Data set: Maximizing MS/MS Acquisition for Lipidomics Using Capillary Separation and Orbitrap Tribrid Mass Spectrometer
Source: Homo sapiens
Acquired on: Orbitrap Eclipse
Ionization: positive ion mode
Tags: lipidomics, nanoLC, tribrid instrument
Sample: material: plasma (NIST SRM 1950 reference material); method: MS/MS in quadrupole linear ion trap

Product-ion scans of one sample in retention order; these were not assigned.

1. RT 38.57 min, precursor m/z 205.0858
88.006	26
102.011	25
119.098	52
121.009	40
121.942	48
123.910	30
132.930	65
135.095	55
145.041	28
145.893	29
148.998	78
149.934	100
177.978	70
187.994	96

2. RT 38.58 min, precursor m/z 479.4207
83.086	11
88.064	21
142.046	100
149.154	12
221.980	10
224.038	10
227.009	11
227.950	11
239.025	10
240.106	13
241.176	16
242.099	10
298.978	12
372.153	19

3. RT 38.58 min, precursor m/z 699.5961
104.946	39
149.025	26
221.142	50
222.053	31
225.025	100
225.923	42
239.121	55
240.129	44
295.052	41
296.060	24
299.114	43
313.161	19
369.105	28
370.088	35

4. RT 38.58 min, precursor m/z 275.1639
57.024	18
71.052	13
80.989	13
95.039	14
105.000	100
108.972	16
123.041	30
135.056	13
175.082	14
187.059	12
197.026	46
201.079	12
217.277	13
257.198	37

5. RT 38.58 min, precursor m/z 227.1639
55.038	100
56.973	3
69.007	3
72.952	19
83.024	48
95.090	3
100.103	5
106.999	2
121.008	3
209.068	2

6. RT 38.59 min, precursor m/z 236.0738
56.042	10
56.917	32
58.018	13
77.054	9
95.054	39
102.137	8
104.982	10
107.036	6
132.949	6
134.998	9
140.963	48
178.976	7
180.107	28
219.088	100

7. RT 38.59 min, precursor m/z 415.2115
71.056	4
73.950	2
90.954	3
102.116	3
110.999	4
119.060	100
120.074	63
129.012	4
146.979	3
151.117	4
202.098	4
216.060	2
255.288	2
345.991	7

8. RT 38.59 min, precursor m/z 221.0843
57.016	6
73.032	20
75.057	10
91.091	19
93.000	8
95.088	5
107.029	4
121.142	4
135.046	4
138.977	3
149.025	100
177.009	5
181.141	4
209.012	13

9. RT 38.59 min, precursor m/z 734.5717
85.953	2
184.084	100
185.104	21
717.518	2

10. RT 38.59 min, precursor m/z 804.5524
142.015	4
146.953	17
184.065	21
313.243	4
495.319	11
547.452	7
551.343	12
599.416	14
603.494	4
607.421	14
621.438	100
621.985	4
663.518	8
745.495	31

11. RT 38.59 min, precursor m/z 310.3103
57.015	62
58.897	65
59.989	23
69.003	22
70.968	18
95.113	24
97.032	26
101.117	100
109.081	25
110.992	25
135.136	20
149.059	17
209.121	15
275.277	22

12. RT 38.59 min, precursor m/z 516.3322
57.024	4
88.067	6
102.115	100
119.006	29
132.922	3
134.970	9
327.212	17
355.372	25
401.951	3
404.194	4
415.201	6
460.206	4
498.449	5
506.380	3

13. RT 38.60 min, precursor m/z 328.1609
68.951	6
73.052	9
91.060	10
95.093	5
98.977	27
154.037	6
182.930	6
220.997	94
225.069	39
227.061	8
233.862	7
238.982	100
268.288	6
310.206	7

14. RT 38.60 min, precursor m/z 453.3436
70.996	8
95.074	7
100.110	14
121.131	8
148.984	6
210.213	34
226.191	7
326.192	6
336.175	12
355.677	7
411.358	8
417.286	11
435.292	100
445.158	7

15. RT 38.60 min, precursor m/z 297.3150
54.901	62
56.947	48
71.047	19
72.953	18
81.098	23
82.997	21
84.989	17
91.000	22
95.118	19
97.061	21
225.077	43
226.026	14
226.949	100
283.024	23

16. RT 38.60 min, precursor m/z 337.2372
56.939	27
58.962	11
80.974	13
83.079	15
87.011	28
95.051	10
175.039	12
203.057	11
221.111	46
231.095	12
239.070	15
249.237	25
277.166	28
337.233	100

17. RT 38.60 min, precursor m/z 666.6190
135.149	15
259.293	23
369.295	100
416.699	14
431.802	15
458.909	18
497.404	34
498.212	17
515.619	15
542.581	54
543.159	16
554.442	29
624.794	14
648.671	50

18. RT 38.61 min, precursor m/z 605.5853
68.982	7
81.100	8
83.023	5
95.059	9
97.060	7
123.049	6
225.193	7
264.226	9
265.328	13
299.211	91
346.378	100
346.849	4
499.946	4
570.602	55

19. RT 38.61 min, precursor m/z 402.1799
99.011	100
100.017	28
167.056	6
171.094	10
221.019	11
222.057	21
224.995	28
226.042	26
239.113	14
240.062	19
295.867	14
296.195	12
300.153	10
314.084	13

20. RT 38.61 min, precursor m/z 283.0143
54.957	11
88.090	40
142.040	100

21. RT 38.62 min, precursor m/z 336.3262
66.986	51
80.950	85
82.998	77
85.092	48
86.110	47
89.000	97
94.941	100
121.116	41
123.096	76
146.997	91
149.119	95
150.000	87
151.071	61
238.189	45

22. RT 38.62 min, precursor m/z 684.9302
72.931	20
224.980	33
238.946	25
285.033	21
355.209	26
356.022	47
359.047	62
359.964	52
428.994	38
430.108	100
476.537	38
510.801	21
518.861	18
684.935	43

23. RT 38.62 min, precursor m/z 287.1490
54.951	35
69.001	63
97.031	21
98.960	87
109.138	18
111.072	62
116.964	20
123.059	27
134.968	18
161.089	20
163.031	26
227.051	21
269.138	39
287.149	100

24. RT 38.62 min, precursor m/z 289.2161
56.954	49
68.986	32
70.953	24
85.028	27
94.954	25
99.011	93
109.058	33
121.045	100
123.086	29
133.152	27
134.961	30
145.010	32
245.147	28
271.143	83

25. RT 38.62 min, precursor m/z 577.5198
66.946	36
69.000	38
81.029	52
83.057	55
85.074	29
95.116	100
97.055	68
109.121	60
111.129	31
123.073	23
135.134	18
149.174	20
239.265	33
265.274	55

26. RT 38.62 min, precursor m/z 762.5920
86.080	4
184.059	100
185.061	26
186.091	11

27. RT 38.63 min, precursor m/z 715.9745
356.950	26
384.756	88
399.758	35
426.684	55
427.057	47
441.970	14
468.846	74
483.845	38
510.997	100
514.769	39
542.945	30
578.952	71
591.891	25
606.037	57

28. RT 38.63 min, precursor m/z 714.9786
355.712	20
383.772	59
398.846	27
399.914	21
425.878	100
440.829	33
467.902	79
482.919	34
509.997	78
513.753	44
542.037	39
563.820	18
577.880	65
605.009	40

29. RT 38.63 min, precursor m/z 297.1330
57.003	44
69.027	22
72.983	33
81.006	16
83.106	18
90.985	23
96.965	24
121.112	14
225.064	39
225.995	13
226.993	100
279.210	13
281.132	13
283.029	20

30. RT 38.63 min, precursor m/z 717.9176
184.103	89
386.714	96
428.752	100
443.711	47
470.877	63
495.913	45
513.017	92
516.831	39
524.177	52
544.894	36
580.909	90
593.900	39
607.990	71
717.913	63

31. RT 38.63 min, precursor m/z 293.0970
58.963	5
70.893	6
81.039	5
83.082	6
95.064	8
100.972	55
123.013	100
135.010	4
148.981	22
159.097	4
177.187	5
196.985	15
209.102	4
257.018	5

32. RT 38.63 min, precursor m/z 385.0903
73.051	11
91.073	12
99.099	8
149.003	15
166.982	14
202.010	4
221.084	31
224.982	76
227.048	10
239.065	40
295.100	7
299.059	21
313.045	4
356.819	100

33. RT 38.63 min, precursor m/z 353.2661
56.980	100
59.011	29
69.009	56
71.071	48
81.085	33
85.047	32
97.081	49
99.016	53
109.096	29
135.148	24
233.219	41
265.188	21
293.123	22
335.199	59

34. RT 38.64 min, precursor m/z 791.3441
81.051	6
95.120	11
135.035	7
184.076	32
237.202	7
265.222	6
315.297	13
493.463	65
521.526	100
547.492	40
549.457	6
575.569	47
603.604	11
775.420	7

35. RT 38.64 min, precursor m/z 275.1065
57.014	12
105.064	100
106.991	8
109.050	14
121.011	13
123.109	22
135.111	15
148.940	7
164.957	9
177.201	8
191.059	9
197.010	57
201.193	15
257.153	24

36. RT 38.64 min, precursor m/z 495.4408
56.975	20
67.022	5
69.037	6
71.012	17
81.015	13
83.074	10
85.090	12
109.115	19
123.082	8
183.126	13
211.142	10
327.081	26
383.203	64
439.226	100

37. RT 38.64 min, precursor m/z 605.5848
71.007	8
81.026	6
83.081	7
95.032	7
98.135	6
111.088	8
265.282	10
266.196	7
299.367	44
300.316	51
346.287	34
347.318	60
571.636	100
588.534	7

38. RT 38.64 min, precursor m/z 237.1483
57.001	67
59.020	100
83.058	52
95.043	56
96.001	51
107.067	44
135.049	56
141.998	40
149.013	48
177.050	40
191.165	47
219.263	51
219.810	39
220.168	64

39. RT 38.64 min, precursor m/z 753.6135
86.072	4
183.833	5
184.163	100
185.087	28
186.068	10
570.620	9

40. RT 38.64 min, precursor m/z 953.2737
149.058	18
223.093	19
225.091	19
281.015	17
284.970	46
299.073	97
355.016	100
355.846	23
356.373	21
358.889	87
359.956	24
370.893	12
428.992	30
445.004	12

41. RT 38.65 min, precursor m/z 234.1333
54.932	27
56.969	16
83.101	16
89.008	19
93.110	10
101.043	9
111.024	75
128.998	12
147.021	14
155.050	88
173.125	100
178.095	10
199.050	11
217.110	88

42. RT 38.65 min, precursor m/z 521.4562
56.948	40
68.975	40
71.035	55
81.044	71
83.089	45
85.112	37
95.070	100
97.095	51
109.111	65
121.091	29
123.086	32
135.074	42
183.122	30
237.144	31

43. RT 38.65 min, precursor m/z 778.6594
146.966	20
183.964	22
238.890	32
255.059	25
271.084	100
429.834	19
471.820	22
491.422	41
517.834	19
545.973	17
581.958	29
595.531	23
654.664	37
718.910	20

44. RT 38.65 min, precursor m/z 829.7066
151.069	14
184.073	100
285.258	15
299.198	76
301.141	11
545.412	10
550.561	20
563.331	35
563.698	19
565.361	25
570.614	9
605.684	7
646.437	35
770.626	12

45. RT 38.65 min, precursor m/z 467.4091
56.991	68
66.935	16
69.086	20
71.101	69
81.102	62
83.041	32
85.086	43
95.117	100
109.126	59
123.118	20
137.060	17
155.083	34
183.150	24
211.088	18

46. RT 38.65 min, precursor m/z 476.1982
141.965	100
149.040	18
223.113	13
223.990	22
224.972	16
226.992	17
228.093	16
240.149	16
241.110	22
298.097	13
300.115	14
301.813	14
356.034	13
372.143	24

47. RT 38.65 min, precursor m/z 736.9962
384.741	38
426.802	56
441.792	44
468.915	54
471.943	20
483.956	25
510.834	89
525.877	29
552.952	48
557.781	19
592.887	20
619.783	22
620.112	46
658.943	100

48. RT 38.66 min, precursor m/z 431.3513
85.028	15
91.079	33
94.990	15
123.038	16
151.009	16
165.061	33
166.973	100
193.003	29
206.125	14
207.189	15
345.009	19
359.118	15
360.954	80
361.690	14

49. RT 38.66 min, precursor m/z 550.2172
148.975	4
220.969	5
222.177	5
223.165	5
239.129	7
239.996	10
241.064	7
242.147	6
356.820	31
384.809	100
426.774	68
468.893	30
497.347	8
510.798	13

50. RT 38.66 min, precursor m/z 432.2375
56.963	32
71.039	82
85.084	47
99.017	100
119.084	87
120.104	72
133.039	15
135.123	45
136.031	22
141.049	14
146.975	13
148.951	46
208.915	31
210.911	29

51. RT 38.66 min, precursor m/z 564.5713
71.042	30
84.983	29
97.027	50
120.946	100
125.108	33
149.090	26
153.068	18
157.085	25
205.210	19
223.110	36
241.212	28
269.307	19
522.949	31
536.874	27

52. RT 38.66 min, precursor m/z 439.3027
56.974	13
71.042	4
81.073	4
83.019	3
84.946	5
97.087	3
102.109	7
109.075	3
121.091	3
155.094	3
327.080	94
379.325	8
383.172	100
421.204	6

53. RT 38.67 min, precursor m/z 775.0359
184.113	12
314.330	53
315.376	100
383.730	13
425.785	17
440.807	15
467.888	22
509.994	35
513.908	18
525.898	10
541.942	20
577.960	21
605.070	16
715.027	23

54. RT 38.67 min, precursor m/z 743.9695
183.980	15
271.109	14
412.774	33
427.798	29
454.744	28
469.737	33
483.936	14
496.905	39
511.759	59
512.134	15
525.946	11
538.910	100
620.703	36
621.119	33

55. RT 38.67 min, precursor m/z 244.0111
55.012	81
56.980	6
58.058	3
73.036	25
83.019	100
92.993	4
112.063	7
157.840	4
159.947	16
162.978	3
187.989	7
198.037	9
216.073	11
226.025	7

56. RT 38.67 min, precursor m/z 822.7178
74.008	29
86.095	5
100.125	5
103.944	2
184.002	100
549.556	4
639.610	11
763.554	5

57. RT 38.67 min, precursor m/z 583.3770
102.105	17
216.155	20
325.833	7
334.723	19
375.782	16
426.401	7
471.259	11
476.352	18
501.480	10
527.223	7
527.608	9
533.412	7
565.585	7
583.384	100

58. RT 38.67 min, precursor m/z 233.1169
56.895	100
59.023	40
69.040	32
83.081	45
105.070	31
118.986	25
120.993	54
135.006	40
163.085	27
173.072	27
177.062	96
191.076	39
205.157	32
215.119	35

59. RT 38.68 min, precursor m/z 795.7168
184.129	100
185.068	11
264.274	2
494.378	3
495.660	4
522.439	4
523.555	2
524.537	4
549.534	3
550.375	3
551.582	2
612.502	3

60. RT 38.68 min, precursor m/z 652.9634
428.754	29
429.847	33
446.236	13
471.988	38
488.406	13
504.805	15
512.943	16
513.693	37
514.030	27
529.027	38
531.649	34
532.075	33
555.969	100
587.905	34

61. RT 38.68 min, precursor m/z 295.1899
57.008	11
57.972	4
58.904	6
72.956	24
73.973	7
87.068	8
91.059	24
91.985	8
222.159	4
225.110	49
226.052	100
227.135	6
228.021	17
278.130	4

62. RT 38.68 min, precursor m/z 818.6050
81.041	4
82.971	4
95.060	3
97.092	3
109.102	3
121.099	4
135.063	4
183.998	13
237.184	10
519.499	15
547.503	100
575.570	11
759.572	4

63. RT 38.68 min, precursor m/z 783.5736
146.993	2
184.069	100
185.068	14
600.507	4

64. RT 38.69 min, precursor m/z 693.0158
382.801	32
424.941	29
439.674	11
466.751	22
467.220	12
481.712	12
482.132	22
508.988	51
523.865	38
524.287	10
551.003	100
582.813	10
583.155	13
633.008	11

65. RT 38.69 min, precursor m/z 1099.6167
314.310	100
421.033	2
427.141	4
441.022	38
452.839	4
472.950	8
490.592	2
491.058	33
509.072	27
786.468	14

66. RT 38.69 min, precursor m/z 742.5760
86.052	3
184.047	100
185.043	4
271.005	3
455.753	3
497.865	4
512.862	5
539.910	4
603.592	16
621.766	2
622.079	3

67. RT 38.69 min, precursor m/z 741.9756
70.977	9
95.054	11
109.051	9
439.448	9
440.432	12
467.572	54
468.483	100
494.839	10
495.536	20
496.489	37
509.982	9
524.540	32
536.915	19
552.544	45

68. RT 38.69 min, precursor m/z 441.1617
71.019	3
99.024	100
102.060	4
109.114	5
135.059	5
158.923	11
181.077	4
265.154	5
315.084	5
352.150	37
356.774	17
370.864	7
381.270	10
398.746	4

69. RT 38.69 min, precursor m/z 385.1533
91.050	22
149.055	34
221.059	28
223.077	39
225.043	100
225.913	33
227.076	91
239.115	27
241.061	59
245.884	22
298.865	21
300.989	23
331.270	21
358.831	45

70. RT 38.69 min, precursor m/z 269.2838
54.943	29
56.979	6
68.993	8
71.038	3
81.052	6
83.106	6
95.097	3
97.118	4
99.043	100
109.023	3
111.076	3
123.117	3
125.067	3
194.959	3

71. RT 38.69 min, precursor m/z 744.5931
146.864	5
184.083	100
184.963	19
414.718	7
467.484	8
489.389	11
495.384	6
513.759	6
540.838	9
545.470	5
573.592	6
604.391	7
621.533	16
623.014	13

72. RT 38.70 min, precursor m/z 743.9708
184.005	39
286.283	100
414.710	23
429.833	9
467.378	9
471.819	10
485.853	9
498.949	13
513.989	10
540.874	21
545.562	8
549.707	8
580.747	8
622.973	43

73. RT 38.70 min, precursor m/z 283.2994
54.974	11
142.021	100

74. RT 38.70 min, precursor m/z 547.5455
67.046	32
68.942	63
71.096	34
81.068	63
83.032	73
95.130	75
97.121	83
109.105	42
111.082	48
121.090	100
123.143	42
135.169	60
219.205	31
237.211	79

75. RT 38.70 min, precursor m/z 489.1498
90.979	15
99.979	7
104.938	100
120.111	8
122.975	34
148.951	14
225.139	10
377.081	19
401.136	30
411.078	56
415.942	9
418.958	35
429.319	15
433.269	9

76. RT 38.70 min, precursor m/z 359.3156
54.954	14
56.984	15
72.900	6
81.076	9
83.055	6
85.002	5
95.085	12
100.054	100
123.029	6
177.107	7
226.260	9
270.091	29
341.015	6
341.354	8

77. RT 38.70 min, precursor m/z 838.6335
71.018	3
86.034	5
124.970	3
147.012	2
183.990	100
185.097	17
563.697	2
597.466	4
598.550	4
656.535	5
656.893	3
774.531	5
780.628	5

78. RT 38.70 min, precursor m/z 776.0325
384.723	60
400.718	22
426.878	56
441.829	43
468.869	70
483.905	35
510.884	100
514.856	57
527.050	28
542.923	70
564.867	25
578.959	52
605.964	41
715.993	71

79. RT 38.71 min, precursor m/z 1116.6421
314.333	83
441.255	21
473.238	19
490.930	100
491.425	47
508.536	15
508.941	38
509.343	24
622.751	20
666.776	19
796.447	17
835.688	23
895.600	28
937.195	22

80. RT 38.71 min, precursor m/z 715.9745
358.724	29
386.954	22
401.822	28
402.693	27
428.783	61
443.787	41
470.833	78
512.860	100
516.931	47
544.972	35
566.964	22
581.001	58
607.780	21
608.141	22

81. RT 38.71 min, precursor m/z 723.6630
95.122	9
120.981	7
135.046	10
147.049	44
149.016	6
163.168	6
175.063	15
367.328	17
369.342	100
540.568	18
551.469	8
577.433	10
599.466	36
652.427	8

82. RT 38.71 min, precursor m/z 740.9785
71.032	6
81.059	6
83.058	4
85.113	7
95.097	8
109.073	6
155.160	5
184.062	5
239.292	6
439.466	10
467.483	100
495.433	20
523.480	23
551.549	42

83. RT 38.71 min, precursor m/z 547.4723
67.002	39
69.059	66
71.051	31
81.054	70
95.104	100
109.056	55
111.099	56
121.114	70
123.103	36
135.110	61
149.125	30
209.215	27
219.266	26
237.211	54

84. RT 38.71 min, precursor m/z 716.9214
384.709	35
385.745	66
399.806	22
426.784	25
427.739	86
469.707	35
470.050	30
484.893	33
511.888	100
515.834	37
522.853	28
543.745	22
579.924	62
607.037	50

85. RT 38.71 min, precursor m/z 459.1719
119.136	22
149.015	40
159.002	64
167.007	36
221.251	32
222.124	41
224.959	81
225.967	76
239.051	42
240.150	88
295.996	21
298.894	24
299.946	42
383.327	100

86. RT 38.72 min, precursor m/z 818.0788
86.089	9
184.046	100
185.057	25
384.791	17
427.252	8
455.900	7
484.836	7
505.065	6
519.323	7
524.804	10
525.898	8
542.534	6
553.080	16
585.120	16

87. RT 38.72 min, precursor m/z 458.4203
56.895	9
71.030	17
88.081	16
102.084	9
127.092	100
153.003	14
181.119	60
185.007	17
198.944	13
203.069	64
308.366	84
398.119	10
440.286	13
441.332	11

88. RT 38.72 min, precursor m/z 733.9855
183.925	100
426.715	48
468.778	21
469.106	21
483.832	39
507.729	33
510.841	21
511.195	30
514.966	21
525.820	20
542.988	55
578.927	33
697.920	30
715.934	21

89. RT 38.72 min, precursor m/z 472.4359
70.945	14
74.066	15
88.103	18
97.098	14
102.058	22
149.167	12
213.205	32
231.136	100
356.675	30
369.226	14
374.701	14
388.909	16
409.330	13
426.660	13

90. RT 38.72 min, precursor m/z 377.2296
56.978	18
102.002	59
108.973	10
121.060	10
128.923	20
135.044	12
141.996	9
185.130	15
227.870	8
247.057	9
289.050	12
317.945	11
336.069	100
350.328	9

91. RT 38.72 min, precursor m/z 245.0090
55.024	12
56.902	7
69.042	44
73.030	11
95.058	6
109.089	7
111.114	9
115.053	100
119.023	7
134.074	7
161.842	15
174.994	6
200.034	6
211.213	6
